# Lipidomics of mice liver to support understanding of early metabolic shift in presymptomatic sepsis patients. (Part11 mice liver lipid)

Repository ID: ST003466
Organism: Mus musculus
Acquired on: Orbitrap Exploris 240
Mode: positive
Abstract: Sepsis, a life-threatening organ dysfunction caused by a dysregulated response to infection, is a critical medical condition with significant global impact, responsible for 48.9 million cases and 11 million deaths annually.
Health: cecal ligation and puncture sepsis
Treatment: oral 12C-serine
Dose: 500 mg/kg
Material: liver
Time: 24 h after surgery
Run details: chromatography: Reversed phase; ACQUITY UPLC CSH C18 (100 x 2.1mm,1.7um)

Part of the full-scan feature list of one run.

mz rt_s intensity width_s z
282.905 419 2.7e5 19 -
890.639 419 2.3e5 10 1
860.532 419 2.0e5 7 -
923.557 419 1.8e5 10 -
208.149 419 1.8e5 9 -
558.421 419 1.6e5 8 -
239.149 419 1.5e5 18 -
874.491 420 6.5e5 7 1
805.622 420 2.5e5 7 -
865.031 420 2.2e5 5 -
484.384 420 1.8e5 20 -
791.584 420 1.7e5 9 -
710.395 420 1.4e5 7 -
729.590 421 3.6e5 9 -
896.473 421 2.3e5 8 1
881.510 421 1.8e5 6 -
952.533 421 1.7e5 9 -
852.250 421 2.8e5 20 1
752.522 422 4.1e5 8 1
222.113 422 2.2e5 18 -
799.084 422 1.7e5 4 -
714.507 423 6.0e5 9 1
792.592 423 4.7e5 8 1
214.918 423 2.4e5 20 -
858.599 423 2.8e5 9 1
730.593 424 1.6e5 8 -
662.232 425 2.3e5 7 1
350.892 425 2.1e5 10 -
702.507 426 2.2e5 9 1
288.922 428 2.6e5 10 -
245.099 428 1.3e5 18 -
816.506 429 2.1e5 6 1
609.326 429 1.9e5 4 -
772.292 429 1.0e6 5 1
800.322 429 2.7e5 5 -
440.358 429 1.9e5 19 -
625.299 429 1.4e5 4 -
667.177 430 2.1e5 5 -
274.274 430 1.8e5 19 -
802.322 430 1.6e5 5 1
227.176 430 1.3e5 18 -
770.512 431 5.3e5 3 1
510.488 431 4.7e5 3 -
931.530 431 4.0e5 5 1
760.198 431 3.6e5 3 -
300.145 433 6.8e5 23 -
835.595 433 8.4e5 3 -
796.584 434 1.2e6 10 -
801.544 435 1.5e6 10 -
794.562 435 1.4e6 11 -
227.449 436 1.3e6 9 -
410.761 437 1.3e6 8 -
802.042 437 1.2e6 8 -
704.524 438 1.3e6 6 -
728.523 439 1.2e6 7 -
227.451 439 8.1e5 5 -
866.524 440 1.2e6 12 1
1183.800 440 1.1e6 3 -
818.568 441 1.0e6 5 -
819.574 443 3.8e5 5 -
890.532 443 3.4e5 6 -
371.241 444 4.9e5 6 -
659.527 444 4.1e5 5 -
964.546 444 4.0e5 6 -
559.432 444 2.1e5 3 -
586.439 445 3.6e5 5 -
228.105 445 2.6e5 3 -
898.553 446 4.3e5 5 1
660.493 446 2.1e5 3 -
892.538 447 5.7e5 6 -
706.593 448 1.3e6 5 -
722.554 448 5.7e5 3 -
914.530 448 4.4e5 3 -
874.489 448 4.2e5 3 -
818.264 448 2.9e5 3 -
727.572 448 2.7e5 3 -
880.262 448 9.0e5 3 -
881.261 448 8.5e5 5 1
749.534 448 7.1e5 5 -
202.149 448 3.8e5 7 -
909.295 448 3.8e5 3 -
518.493 448 3.3e5 3 -
603.533 449 1.4e6 5 1
882.598 449 8.5e5 3 -
790.578 455 1.4e6 5 -
1198.315 459 1.4e6 3 -
1190.321 459 1.1e6 3 2
1161.343 460 1.2e6 4 2
742.200 461 8.7e5 4 -
1169.326 461 8.2e5 4 2
1172.837 461 7.6e5 5 -
793.556 461 1.4e6 6 -
792.542 461 4.3e5 5 -
1195.838 462 1.0e6 7 2
691.513 462 8.9e5 5 -
942.528 462 6.9e5 6 -
768.553 463 7.7e5 5 -
791.057 463 7.7e5 5 -
865.531 463 7.6e5 6 1
783.071 463 5.8e5 10 -
1208.344 465 6.9e5 5 2
789.545 465 6.7e5 11 -
936.526 465 4.6e5 3 -
1175.355 466 4.1e5 6 -
868.539 467 1.3e6 12 -
874.557 467 9.9e5 12 -
830.566 467 6.9e5 15 -
968.541 467 7.2e5 8 -
864.526 467 6.1e5 14 -
856.584 467 3.8e5 8 -
788.543 468 1.4e6 9 -
795.572 468 1.1e6 10 2
804.061 468 6.9e5 9 -
411.770 468 6.1e5 10 2
842.568 468 5.9e5 7 -
717.588 468 5.7e5 9 -
599.505 468 5.3e5 7 -
704.229 468 5.2e5 5 -
1498.081 468 4.1e5 8 -
814.613 469 7.1e5 8 -
940.544 469 6.9e5 9 -
869.539 469 6.3e5 8 -
1173.814 469 3.8e5 7 -
1152.283 469 5.2e5 5 -
1176.827 469 3.7e5 7 2
778.472 470 1.4e6 9 1
782.029 470 1.2e6 8 -
807.067 470 1.0e6 9 -
823.592 470 5.6e5 5 -
875.558 470 5.5e5 13 -
759.999 470 5.4e5 5 -
825.480 470 4.8e5 5 -
857.673 470 3.9e5 11 -
817.555 471 9.0e5 8 1
891.545 471 5.6e5 12 1
793.018 471 5.2e5 7 -
813.610 471 1.2e6 8 -
1162.775 471 4.7e5 4 -
580.494 471 4.6e5 12 -
941.547 471 3.6e5 8 -
806.617 471 3.3e5 5 -
1176.318 471 3.2e5 4 -
794.567 472 6.6e5 14 -
846.457 472 5.9e5 11 1
424.364 472 2.3e5 6 -
585.449 472 3.5e5 5 -
843.638 472 2.4e5 5 -
824.472 473 8.4e5 8 -
914.449 473 2.6e5 5 -
304.300 474 2.8e5 7 -
794.061 474 2.3e5 4 -
798.531 474 2.3e5 3 -
344.228 474 2.0e5 4 -
258.098 474 2.2e5 93 -
228.105 474 2.0e5 8 -
846.598 475 6.7e5 9 1
601.422 475 3.3e5 6 -
239.149 476 1.7e5 65 -
432.280 476 1.6e5 82 -
860.615 477 3.6e5 13 1
793.596 478 9.4e5 11 -
760.461 478 1.7e5 5 -
685.481 478 1.5e5 5 -
931.220 478 2.3e5 9 -
452.395 478 2.2e5 7 -
354.285 478 1.7e5 7 -
843.524 478 1.4e5 3 -
223.064 479 2.2e5 19 -
553.407 479 1.4e5 6 -
226.159 479 1.4e5 4 -
889.233 480 4.3e5 8 -
938.285 480 3.5e5 7 -
932.268 480 3.5e5 10 -
445.120 480 1.8e5 16 -
470.369 480 1.8e5 14 -
986.330 480 1.7e5 8 -
946.201 480 7.8e5 8 1
965.296 480 7.5e5 7 -
925.173 480 5.0e5 7 1
817.213 480 2.6e5 7 -
350.892 480 2.4e5 10 -
554.176 480 1.9e5 35 -
932.216 480 1.5e5 5 -
850.250 481 1.1e6 10 1
945.198 481 7.8e5 9 -
925.149 481 6.1e5 7 1
745.174 481 3.2e5 8 -
815.214 481 3.2e5 8 -
816.215 481 2.7e5 8 -
268.978 481 2.4e5 7 -
231.071 481 1.6e5 8 -
232.928 481 1.4e5 11 -
231.570 481 1.4e5 4 -
308.026 481 1.3e5 7 -
951.282 482 5.3e5 8 -
925.392 482 5.1e5 7 1
891.230 482 4.1e5 9 -
925.368 482 3.8e5 5 -
359.028 482 3.6e5 6 -
939.287 482 3.0e5 7 1
878.282 482 2.8e5 8 -
222.112 482 2.7e5 100 -
862.442 482 2.2e5 8 -
288.922 482 1.6e5 11 -
602.448 482 1.4e5 8 -
744.554 482 8.0e5 10 1
355.070 482 3.9e5 8 1
890.233 482 3.9e5 9 -
744.175 482 3.6e5 9 -
299.062 482 3.4e5 9 -
786.013 482 2.8e5 5 -
225.043 482 2.3e5 7 -
558.422 482 2.0e5 16 -
833.226 482 1.6e5 3 -
902.454 482 1.6e5 6 -
810.502 483 7.4e5 12 1
850.488 483 6.3e5 11 1
743.175 483 4.2e5 9 -
971.313 483 2.5e5 8 -
872.472 484 6.7e5 9 1
629.551 484 3.9e5 9 -
934.441 484 2.9e5 11 1
940.461 484 2.6e5 9 -
879.283 484 2.4e5 7 -
285.010 484 2.2e5 8 -
653.124 484 2.2e5 7 -
834.223 484 2.1e5 7 1
834.512 484 1.7e5 9 -
584.501 484 1.5e5 5 -
733.554 484 1.3e5 5 -
804.489 484 9.2e5 12 -
778.538 484 5.2e5 9 1
890.585 484 2.3e5 7 -
372.244 484 1.8e5 14 -
818.564 485 3.7e5 7 -
839.626 486 7.4e5 9 1
911.564 486 3.4e5 8 -
387.215 486 2.0e5 36 -
361.366 486 1.9e5 29 -
601.422 486 1.9e5 8 -
344.228 486 1.6e5 11 -
521.327 486 1.6e5 7 -
791.572 486 8.4e5 8 -
630.555 486 2.7e5 6 -
452.395 486 2.0e5 14 -
585.449 486 2.0e5 12 -
937.571 486 2.0e5 3 -
909.294 487 1.3e6 8 1
805.493 487 5.1e5 14 1
889.578 487 4.4e5 8 -
274.274 487 2.4e5 65 -
625.519 487 2.3e5 8 -
580.494 487 1.9e5 12 -
702.213 487 1.7e5 14 -
227.452 487 1.5e5 10 -
908.293 488 1.4e6 8 -
817.193 488 5.3e5 7 1
1469.129 488 3.3e5 7 1
540.447 488 1.6e5 39 -
894.276 488 6.5e5 8 1
819.569 488 2.1e5 11 -
830.566 489 1.3e6 12 1
846.541 489 2.9e5 14 -
874.161 489 2.6e5 7 -
992.734 489 2.2e5 7 -
873.162 489 2.0e5 10 -
514.395 489 2.0e5 12 -
396.332 489 1.6e5 44 -
833.585 490 9.7e5 10 -
790.613 490 4.7e5 9 -
848.554 490 4.2e5 8 1
823.461 490 3.7e5 8 -
864.526 490 2.7e5 12 -
692.560 490 2.6e5 9 -
761.007 490 2.3e5 6 -
875.559 490 2.0e5 10 -
823.595 490 1.9e5 5 -
1454.018 490 6.5e5 5 -
575.504 490 6.2e5 8 -
770.030 490 4.1e5 6 -
857.185 490 3.7e5 10 1
1456.027 490 3.2e5 7 -
776.466 490 2.3e5 10 -
388.254 490 2.1e5 12 -
811.655 490 2.1e5 7 -
202.083 490 1.8e5 5 -
647.458 490 1.7e5 5 -
857.672 490 1.7e5 6 -
802.482 490 1.6e5 6 -
710.394 490 1.4e5 7 -
730.541 491 6.2e5 8 1
756.554 491 2.9e5 12 1
413.801 491 2.2e5 6 -
847.542 491 1.9e5 5 -
1093.756 491 1.9e5 5 -
823.545 492 1.2e6 10 1
754.474 492 1.2e6 8 1
789.612 492 1.1e6 8 -
826.597 492 3.9e5 8 -
735.999 492 3.5e5 6 -
751.470 492 3.1e5 8 -
368.425 492 2.4e5 4 -
245.100 492 1.7e5 74 -
800.474 492 9.8e5 10 1
735.497 492 8.3e5 8 1
760.487 492 7.5e5 10 1
822.458 492 6.3e5 12 -
1455.021 492 5.8e5 6 -
868.538 492 3.8e5 12 1
788.556 492 2.9e5 8 -
890.444 492 2.8e5 12 -
576.506 492 2.3e5 9 -
874.558 493 3.6e5 9 -
940.544 493 3.3e5 9 1
968.541 493 2.4e5 11 1
865.531 493 1.9e5 5 -
790.447 493 1.9e5 6 -
795.570 493 1.6e5 6 2
338.342 493 1.4e5 10 -
784.462 493 4.0e5 9 -
778.233 493 3.5e5 10 -
411.770 493 2.9e5 8 -
891.545 493 2.8e5 10 -
770.570 494 5.3e5 9 1
884.428 494 3.3e5 10 -
804.263 494 2.5e5 6 -
741.193 494 2.1e5 8 -
756.482 494 1.7e5 4 -
752.473 494 1.4e5 6 -
791.538 495 1.8e5 7 -
776.233 495 5.5e5 9 1
740.220 495 1.4e5 5 -
779.230 496 1.8e5 7 -
770.507 497 1.7e5 6 -
562.459 497 1.7e5 8 1
805.265 497 1.5e5 7 -
910.217 497 1.5e5 8 -
546.486 498 5.4e5 9 1
506.493 498 4.1e5 9 1
524.504 499 6.0e5 9 1
701.234 499 2.4e5 9 -
597.592 499 1.7e5 8 1
911.217 499 1.5e5 7 1
918.608 499 2.9e5 8 1
702.235 499 1.7e5 8 -
700.234 501 3.6e5 9 -
860.615 501 2.3e5 18 1
792.592 502 3.4e5 13 -
814.562 503 4.3e5 9 1
810.520 503 1.4e5 13 1
634.541 504 9.9e5 9 1
661.480 504 9.9e5 8 1
677.454 504 8.5e5 8 1
793.597 504 1.8e5 13 -
800.520 504 1.4e5 9 1
837.610 504 1.4e5 7 -
684.557 505 4.8e5 9 1
648.557 505 4.2e5 8 -
601.519 505 2.3e5 9 1
916.459 505 2.3e5 13 -
762.014 505 1.8e5 9 2
838.445 505 1.5e5 11 -
792.553 505 1.2e6 9 1
818.566 505 8.3e5 8 1
656.525 505 7.9e5 8 1
815.628 505 5.6e5 9 1
236.168 505 3.0e5 40 -
553.407 505 1.5e5 17 -
878.453 505 1.4e5 11 1
589.483 505 1.4e5 8 -
832.583 506 1.2e6 9 1
1484.069 506 7.7e5 7 1
780.489 506 6.5e5 9 1
848.556 506 2.2e5 9 1
638.270 506 2.0e5 9 1
838.561 506 1.9e5 10 1
698.573 506 1.6e5 7 -
794.565 507 8.3e5 7 1
371.240 507 8.0e5 39 1
826.490 507 7.5e5 11 1
786.503 507 7.3e5 12 1
848.472 507 6.4e5 11 1
718.575 507 4.6e5 9 1
649.560 507 2.0e5 9 -
816.459 507 1.8e5 9 1
884.469 507 1.8e5 9 -
978.430 507 1.7e5 11 -
832.504 507 1.5e5 16 -
834.543 507 1.5e5 7 1
807.638 507 3.7e5 9 1
761.511 507 2.2e5 7 -
910.443 508 2.6e5 11 1
774.544 509 6.9e5 11 1
804.553 509 1.7e5 13 -
283.206 509 1.9e5 13 -
394.317 509 1.4e5 19 -
426.810 509 1.4e5 8 -
612.535 509 1.4e5 9 -
584.504 511 1.3e5 5 1
822.601 513 6.0e5 11 1
